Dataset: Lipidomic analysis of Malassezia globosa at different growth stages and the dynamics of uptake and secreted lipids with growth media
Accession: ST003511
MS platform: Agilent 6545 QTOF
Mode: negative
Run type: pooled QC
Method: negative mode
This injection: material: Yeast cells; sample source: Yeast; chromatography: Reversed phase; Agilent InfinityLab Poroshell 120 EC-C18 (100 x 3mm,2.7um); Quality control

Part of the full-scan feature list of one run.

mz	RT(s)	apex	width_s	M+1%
388.472	122	1.3e3	2	-
472.274	122	1.3e3	5	-
388.505	122	1.3e3	2	-
845.501	122	1.2e3	4	56
529.149	122	1.1e3	5	-
130.997	122	1.1e3	8	-
405.277	122	1.1e3	3	-
480.303	122	3.2e3	5	-
580.301	122	2.4e3	3	55
532.298	122	2.1e3	4	-
1252.865	122	1.5e3	4	-
667.464	122	1.3e3	2	-
879.582	122	1.3e3	4	-
478.304	123	2.4e3	6	-
381.233	123	2.3e3	5	32
448.309	123	2.3e3	3	-
327.183	123	1.9e3	5	-
368.245	123	1.6e3	3	-
462.293	123	1.6e3	5	-
509.291	123	1.6e3	4	-
542.297	123	1.6e3	6	55
689.447	123	1.5e3	4	37
491.211	123	1.5e3	4	52
849.570	123	1.4e3	4	-
835.574	123	1.3e3	3	-
460.277	123	1.2e3	5	-
473.269	123	1.2e3	5	-
529.304	123	1.1e3	4	-
461.290	123	1.0e3	4	-
518.350	123	3.0e3	2	34
275.170	123	2.6e3	4	23
851.569	123	1.9e3	4	-
1219.835	123	1.6e3	5	-
298.158	123	1.5e3	4	-
477.307	123	1.5e3	5	-
526.302	123	1.3e3	4	-
425.260	123	1.3e3	5	-
456.289	123	1.2e3	4	-
457.274	123	3.2e3	3	-
313.168	123	2.2e3	5	-
397.229	123	1.6e3	5	-
369.266	123	1.5e3	6	-
705.467	123	1.4e3	5	-
382.260	123	1.1e3	4	-
497.291	123	1.1e3	6	-
236.096	123	1.0e3	3	-
459.273	124	3.3e3	5	-
505.281	124	2.7e3	3	-
367.262	124	1.1e3	2	-
733.497	124	1.1e3	3	-
449.246	124	1.5e3	3	-
786.501	124	1.1e3	2	-
523.303	125	2.5e3	3	36
496.285	125	1.2e3	3	-
574.302	125	1.2e3	3	-
343.286	126	2.2e3	2	29
109.041	126	1.4e3	7	-
431.301	127	2.9e3	7	-
241.182	127	1.4e3	3	-
127.897	127	1.1e3	2	-
121.041	127	1.1e3	3	-
225.796	129	1.1e3	6	-
447.313	130	2.4e3	4	-
177.016	130	1.1e3	3	-
179.014	131	1.1e3	6	-
284.224	132	3.1e3	4	28
155.874	133	1.6e3	6	-
219.031	133	1.1e3	3	-
221.024	133	1.1e3	6	-
125.900	133	3.2e3	14	-
359.243	134	1.5e3	4	-
449.328	135	2.3e3	3	-
167.836	136	1.5e3	25	-
219.029	137	1.2e3	2	-
243.197	137	1.1e3	4	-
353.202	137	1.2e3	2	-
157.872	137	1.3e3	3	-
389.271	137	1.1e3	4	-
146.965	138	1.2e3	9	-
1055.865	138	1.1e3	3	-
955.971	140	1.6e3	25	27
982.990	140	2.8e3	44	-
255.234	140	1.1e3	3	-
233.155	140	1.2e3	3	-
129.021	142	1.2e3	5	-
171.832	143	1.2e3	4	-
271.229	146	2.5e3	3	-
243.197	146	2.1e3	4	-
419.282	146	1.8e3	4	24
221.800	146	1.3e3	8	-
417.267	147	1.4e3	4	-
225.795	149	1.7e3	2	-
220.027	149	1.1e3	3	-
248.024	149	1.0e3	12	-
334.240	150	1.4e3	3	-
293.180	151	2.9e3	4	12
295.229	152	1.2e3	5	-
311.244	152	1.7e3	3	-
838.585	153	1.1e3	4	-
419.281	154	1.8e3	5	33
